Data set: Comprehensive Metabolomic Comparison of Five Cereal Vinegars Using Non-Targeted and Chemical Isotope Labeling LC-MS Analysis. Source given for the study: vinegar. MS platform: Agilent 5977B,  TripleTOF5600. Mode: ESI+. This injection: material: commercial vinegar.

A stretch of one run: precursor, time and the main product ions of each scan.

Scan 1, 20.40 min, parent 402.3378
strong (above 25% of base peak): m/z 384.3386, 402.3377, 227.0320, 72.0824, 249.2333, 366.1763
weak (below 25%): m/z 220.0997, 321.2440, 72.0899, 366.2060, 349.2971, 195.0313, 167.0277, 67.0573

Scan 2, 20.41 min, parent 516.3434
strong (above 25% of base peak): m/z 370.2010, 333.1904
weak (below 25%): m/z 369.1754, 369.1943, 155.0977, 81.0682

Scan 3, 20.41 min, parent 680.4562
strong (above 25% of base peak): m/z 295.2253, 369.2003, 369.1845
weak (below 25%): m/z 349.1607, 313.2403, 173.1192

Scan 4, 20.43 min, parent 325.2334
strong (above 25% of base peak): m/z 325.2291
weak (below 25%): m/z 149.0212, 79.0560, 91.0526

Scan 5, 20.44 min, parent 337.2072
strong (above 25% of base peak): m/z 337.2029, 133.1039
weak (below 25%): m/z 215.1385, 93.0700, 109.1105

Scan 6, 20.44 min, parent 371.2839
strong (above 25% of base peak): m/z 266.9987, 250.9665, 73.0479, 355.0700
weak (below 25%): m/z 281.0521, 265.0188, 248.9872, 268.9786, 207.0327, 222.9360, 178.9644, 129.0551, 206.9945, 147.0682, 192.9800, 111.0420, 339.0443, 236.9540

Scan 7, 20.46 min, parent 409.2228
strong (above 25% of base peak): m/z 349.1979
weak (below 25%): m/z 349.2203, 261.0468

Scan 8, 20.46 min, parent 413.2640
strong (above 25% of base peak): m/z 375.2078, 395.2956, 372.1783, 129.0541, 171.1049, 367.1864
weak (below 25%): m/z 189.0294

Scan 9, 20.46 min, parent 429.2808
strong (above 25% of base peak): m/z 429.2854, 369.2060
weak (below 25%): m/z 369.1869, 277.2054, 411.1217, 223.1069, 158.0618, 270.0662, 223.0753, 333.1766, 251.0937

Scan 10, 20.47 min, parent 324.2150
strong (above 25% of base peak): m/z 149.0216, 201.0554
weak (below 25%): m/z 121.0583, 201.0364, 149.0327, 279.0828, 279.1063, 82.9929

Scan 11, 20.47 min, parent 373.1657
strong (above 25% of base peak): m/z 268.9978, 252.9702, 267.1038, 357.0581, 73.0490, 283.0481
weak (below 25%): m/z 189.0868, 373.1680, 267.9941, 357.0763, 285.1223, 165.0676, 266.9993, 355.0607, 281.0477, 253.0976, 252.0793, 137.0576

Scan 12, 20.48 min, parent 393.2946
strong (above 25% of base peak): m/z 393.2993, 375.2588
weak (below 25%): m/z 149.0303, 311.1630, 70.0663, 105.0673, 150.0282, 152.1040, 151.0372, 159.1111, 149.0174

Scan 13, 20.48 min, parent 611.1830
strong (above 25% of base peak): m/z 611.1860, 356.0708, 282.0560, 355.0689, 267.0051
weak (below 25%): m/z 281.0466, 267.9962, 401.9761, 266.9937, 268.0090, 400.9747, 177.1268, 73.0483, 221.0771, 221.0891, 356.0480, 353.2322, 147.0736

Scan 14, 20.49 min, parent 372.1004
strong (above 25% of base peak): m/z 267.9978, 251.9680, 356.0704, 249.9849, 266.9948, 73.0489
weak (below 25%): m/z 282.0521, 250.9647, 266.0224, 267.0056, 355.1074, 248.9856, 74.0440, 101.0596, 250.0032, 129.0524, 223.9390, 192.0096

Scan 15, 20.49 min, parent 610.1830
strong (above 25% of base peak): m/z 355.0691, 266.9996, 281.0521
weak (below 25%): m/z 221.0824, 73.0479, 400.9763, 147.0635, 221.0957, 265.0168, 489.0541, 400.9899, 384.9417

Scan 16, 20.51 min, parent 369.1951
strong (above 25% of base peak): m/z 369.1929, 251.0968, 333.1719, 211.0598, 351.1832
weak (below 25%): m/z 195.0666, 181.0520, 291.1666, 240.0721, 221.0848, 315.1671, 223.0983, 315.1578, 104.9992, 119.0159, 219.0705, 110.9716, 131.0195

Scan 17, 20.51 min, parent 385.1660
strong (above 25% of base peak): m/z 267.0674, 227.0353
weak (below 25%): m/z 349.1499, 265.0440, 367.1633, 385.1619, 209.0263, 211.0406, 349.1254, 168.9942, 249.0518, 201.0354, 165.0380, 151.0165, 225.0212, 211.0475, 134.9858, 223.0447

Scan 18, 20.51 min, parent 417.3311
strong (above 25% of base peak): m/z 399.3200, 417.3312, 334.2737, 371.1985
weak (below 25%): m/z 381.3152, 70.0664, 363.2997, 231.2095, 316.2703, 259.2115, 253.0909, 81.0730, 370.2883, 182.1229, 316.2528, 364.2917, 335.1716, 399.2789

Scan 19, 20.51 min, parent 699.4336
strong (above 25% of base peak): m/z 369.1929, 699.4268
weak (below 25%): m/z 333.1718, 251.0939, 351.1787, 211.0632

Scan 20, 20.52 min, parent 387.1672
strong (above 25% of base peak): m/z 229.0383, 369.1921, 170.9929, 112.9889, 185.0061, 156.9716, 140.9841, 191.0167, 155.0002, 255.0878, 251.0870
weak (below 25%): m/z 110.9781, 197.0190, 185.0286, 167.0404, 351.1524, 122.9673, 269.0560

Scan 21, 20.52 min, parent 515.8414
strong (above 25% of base peak): m/z 369.1942, 370.2007, 333.1704, 277.2199, 211.0641, 334.1777, 251.0960
weak (below 25%): m/z 351.1795, 278.2210, 369.1757, 163.1147, 252.0932, 212.0622, 370.1802, 351.1993, 350.7288, 81.0730, 171.0991

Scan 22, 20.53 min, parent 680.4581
strong (above 25% of base peak): m/z 369.1944, 350.2167
weak (below 25%): m/z 333.1805, 213.1449, 297.2255, 278.2068, 277.2073, 174.1210, 155.1049, 211.0626, 296.2178, 195.1375, 295.2126, 351.1881, 349.1731, 277.2226, 259.2088, 213.1662

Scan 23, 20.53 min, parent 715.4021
strong (above 25% of base peak): m/z 267.0683, 385.1649, 715.4020, 349.1449, 227.0369, 367.1606
weak (below 25%): m/z 350.1452, 386.1682, 268.0702, 384.1682, 558.2766, 367.1464, 228.0359, 368.1602, 366.1505, 225.0229, 211.0403, 479.1896

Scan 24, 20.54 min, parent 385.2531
strong (above 25% of base peak): m/z 267.0677, 227.0318, 349.1491, 211.0404, 367.1475
weak (below 25%): m/z 225.0211, 152.9905, 367.1718, 146.9836, 197.0204, 209.0261, 195.0451, 249.0571, 237.0498, 223.0458, 181.0287, 199.0160, 150.9840

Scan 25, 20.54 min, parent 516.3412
strong (above 25% of base peak): m/z 369.1973, 369.1838, 227.0423
weak (below 25%): m/z 292.1668, 370.1884, 199.1352, 349.2784, 452.1462, 155.1189, 251.0970, 211.0687, 470.1272, 81.0764, 93.0722

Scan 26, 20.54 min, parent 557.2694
strong (above 25% of base peak): m/z 435.1280, 227.0364, 539.2529, 369.1987
weak (below 25%): m/z 211.0574

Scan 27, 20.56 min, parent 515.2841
strong (above 25% of base peak): m/z 291.1714, 369.1999, 451.0905, 515.2799, 211.0690
weak (below 25%): m/z 70.0653, 350.2196, 195.0814, 365.3235, 119.0874

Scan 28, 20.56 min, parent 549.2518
strong (above 25% of base peak): m/z 369.1917, 531.2643, 351.1855

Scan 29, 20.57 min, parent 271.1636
strong (above 25% of base peak): m/z 157.0975, 151.0470, 225.1508, 91.0498, 141.9581, 129.1055, 97.9689
weak (below 25%): m/z 55.0581, 84.9581, 56.9664, 71.0488

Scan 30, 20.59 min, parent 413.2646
strong (above 25% of base peak): m/z 413.2636, 395.2880
weak (below 25%): m/z 367.2047, 211.0564, 210.1389, 367.1844, 349.1799, 211.0684, 367.1601

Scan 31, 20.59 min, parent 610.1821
strong (above 25% of base peak): m/z 355.0682, 266.9929, 281.0476, 221.0829, 400.9851
weak (below 25%): m/z 250.9663, 147.0690, 384.9467, 267.0105, 415.0335, 326.9785, 281.0641, 73.0493, 400.9657, 265.0206, 341.0174

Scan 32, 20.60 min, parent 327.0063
strong (above 25% of base peak): m/z 98.9831, 152.0621, 233.0424, 215.0249, 153.0664
weak (below 25%): m/z 174.9913, 168.0569, 93.0768, 251.0505, 119.0844, 229.0888, 80.9743, 67.0548, 125.0503, 79.0520, 175.0128, 135.0829

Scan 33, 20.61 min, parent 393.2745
strong (above 25% of base peak): m/z 149.0186, 150.0266, 230.8909, 207.1006, 150.0149
weak (below 25%): m/z 147.1168, 133.1055

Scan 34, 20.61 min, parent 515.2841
strong (above 25% of base peak): m/z 515.2907, 291.1697
weak (below 25%): m/z 348.2940, 70.0639, 194.1167

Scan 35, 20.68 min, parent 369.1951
strong (above 25% of base peak): m/z 369.1992, 211.0640, 333.1706
weak (below 25%): m/z 351.1901, 181.0513, 209.0475, 229.0739, 110.9811, 119.0153, 305.1740, 163.0460, 225.0830, 193.0481, 165.0583, 351.1621, 133.0315, 221.0614, 291.1479

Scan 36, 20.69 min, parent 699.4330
strong (above 25% of base peak): m/z 369.1946, 699.4362
weak (below 25%): m/z 211.0638, 333.1752, 353.2292, 351.1895

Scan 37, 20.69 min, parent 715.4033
strong (above 25% of base peak): m/z 385.1723, 349.1474, 227.0344, 367.1554, 386.1711, 369.1887, 350.1566
weak (below 25%): m/z 385.2096, 383.1290, 536.9830, 211.0644, 331.1281, 399.1250, 385.1357, 225.0262, 383.1898, 369.2247, 367.1829

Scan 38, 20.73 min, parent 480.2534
strong (above 25% of base peak): m/z 211.1396, 207.0275, 324.2257, 143.0804, 385.2090
weak (below 25%): m/z 279.2317, 335.1553, 155.1081, 149.0425, 261.9082, 246.9536, 223.0617, 95.0821, 295.2227, 287.1483, 213.0529, 90.0888

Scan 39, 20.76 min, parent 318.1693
strong (above 25% of base peak): m/z 272.1638, 216.1000, 159.0773
weak (below 25%): m/z 202.1234, 187.0739, 144.0594, 188.1070, 141.0690, 244.1639, 188.0925, 119.0799, 145.0612, 244.1540, 107.0443, 130.0758, 230.1036, 161.1006, 186.0792

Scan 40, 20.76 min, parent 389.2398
strong (above 25% of base peak): m/z 356.0685, 267.9842, 73.0491, 242.1606
weak (below 25%): m/z 268.0086, 282.0570, 187.0816, 251.9677, 372.2328, 335.2136, 251.9572, 389.2345, 207.0382, 234.1069, 131.0487, 83.0541, 285.1454

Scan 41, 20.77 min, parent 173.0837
strong (above 25% of base peak): m/z 90.9031, 173.0853, 131.9267
weak (below 25%): m/z 55.9411, 76.0226, 88.0121, 84.9572, 71.0641, 103.0285, 90.9780, 88.0231, 72.9358, 76.0274, 55.0316, 70.0520

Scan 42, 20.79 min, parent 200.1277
strong (above 25% of base peak): m/z 84.0817, 72.9384, 55.9375, 126.0877, 76.9285, 128.9470, 71.9301, 152.1093, 56.9423, 108.0802
weak (below 25%): m/z 117.9356, 122.9450, 77.0429

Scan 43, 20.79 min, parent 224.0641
strong (above 25% of base peak): m/z 208.0339, 192.0018
weak (below 25%): m/z 163.9693, 119.9973, 165.9860, 162.9704, 73.0496, 160.9509, 141.9361, 133.0118, 190.9994, 164.9855, 118.9243, 115.0079, 96.9357, 190.0211, 161.9569, 118.9943

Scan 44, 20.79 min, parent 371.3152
strong (above 25% of base peak): m/z 266.9997, 250.9672, 355.0702, 73.0488
weak (below 25%): m/z 265.0247, 248.9870, 281.0521, 129.0542, 178.9618, 222.9367, 133.0148, 101.0566, 207.0325, 71.0833, 268.9771, 111.0449, 339.0275, 149.0390

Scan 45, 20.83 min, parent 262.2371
strong (above 25% of base peak): m/z 214.2139, 262.2355, 88.0776
weak (below 25%): m/z 140.9601, 56.0518, 176.1086

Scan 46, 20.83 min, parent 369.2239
strong (above 25% of base peak): m/z 333.2049, 151.0669

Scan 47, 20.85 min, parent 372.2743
strong (above 25% of base peak): m/z 267.9956, 356.0639, 251.9620, 266.9914
weak (below 25%): m/z 73.0497, 249.9945, 266.0197, 282.0477, 74.0498, 250.9635, 223.9393, 133.0102, 248.9925, 129.0577, 267.0068, 355.0903, 147.1097, 134.0172

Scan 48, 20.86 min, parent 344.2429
strong (above 25% of base peak): m/z 309.2035, 171.1352, 327.0780, 153.1261, 69.0711, 135.1142, 95.0505, 327.0589, 291.2036
weak (below 25%): m/z 141.0515, 291.1895, 97.0658, 113.0613, 93.0741, 71.0482, 98.9877, 214.1202, 81.0782

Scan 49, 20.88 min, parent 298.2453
strong (above 25% of base peak): m/z 282.0482, 266.0164, 192.0023, 203.9979, 81.0781, 82.0784, 249.9839
weak (below 25%): m/z 150.0936, 206.0104, 202.9953, 173.1378, 93.0713, 147.1199, 67.0566, 96.0845, 191.9900, 179.0054, 249.9956

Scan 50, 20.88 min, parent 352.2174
strong (above 25% of base peak): m/z 352.2139
weak (below 25%): m/z 82.9839, 336.1895

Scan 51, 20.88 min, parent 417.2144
strong (above 25% of base peak): m/z 371.2064, 335.1802, 417.2205
weak (below 25%): m/z 317.1705, 241.0649, 399.3027, 353.2036, 335.2035, 399.2461, 181.0961, 211.0600, 271.1154, 229.0824

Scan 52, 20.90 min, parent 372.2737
strong (above 25% of base peak): m/z 267.9993, 73.0489, 251.9709
weak (below 25%): m/z 282.0452, 222.9407, 250.9716, 249.9786, 356.0812, 356.0610, 223.9288, 248.9882, 251.9528, 193.9796, 267.0035, 208.0309, 206.9982, 249.9961, 282.0634

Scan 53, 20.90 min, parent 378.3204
strong (above 25% of base peak): m/z 279.2238
weak (below 25%): m/z 343.2478, 360.2671, 67.0555, 131.0797, 105.0682

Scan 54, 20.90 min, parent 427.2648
strong (above 25% of base peak): m/z 427.2663
weak (below 25%): m/z 228.0434, 386.1653, 368.1408, 182.0384

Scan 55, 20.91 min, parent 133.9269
strong (above 25% of base peak): m/z 92.9032, 74.9338
weak (below 25%): m/z 57.9363, 73.0630, 118.0638, 65.0397, 57.9445, 97.9673, 70.0742

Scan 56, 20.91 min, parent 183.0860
strong (above 25% of base peak): m/z 97.9704, 56.9460, 55.9344, 100.9309, 115.0532, 98.9880
weak (below 25%): m/z 81.0686, 77.0379, 55.9412, 89.0376, 168.0585, 168.0691, 96.9405, 72.0843, 52.9515, 137.9618, 127.0538, 105.0319

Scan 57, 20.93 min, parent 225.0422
strong (above 25% of base peak): m/z 209.0320, 192.9967
weak (below 25%): m/z 166.9839, 164.9665, 169.0866, 133.9984, 120.9932, 77.0386, 167.0649, 118.9959

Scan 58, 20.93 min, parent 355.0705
strong (above 25% of base peak): m/z 266.9968, 250.9696, 152.0582
weak (below 25%): m/z 159.0035, 165.0598, 181.1055, 73.0480

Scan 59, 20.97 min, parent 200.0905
strong (above 25% of base peak): m/z 126.0929, 72.9392, 117.9362, 84.0794, 122.9477, 71.0519, 128.9493, 71.9328, 55.9366, 55.9418, 114.9820
weak (below 25%): m/z 95.0876, 70.0681, 56.0545, 113.0272, 55.0567, 185.1246, 157.0936

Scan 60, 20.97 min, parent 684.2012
strong (above 25% of base peak): m/z 341.0136, 355.0616, 429.0772, 400.9864
weak (below 25%): m/z 267.0112, 147.0695, 295.1052, 221.0833, 221.0969, 207.0322, 341.0471, 281.0534, 73.0458
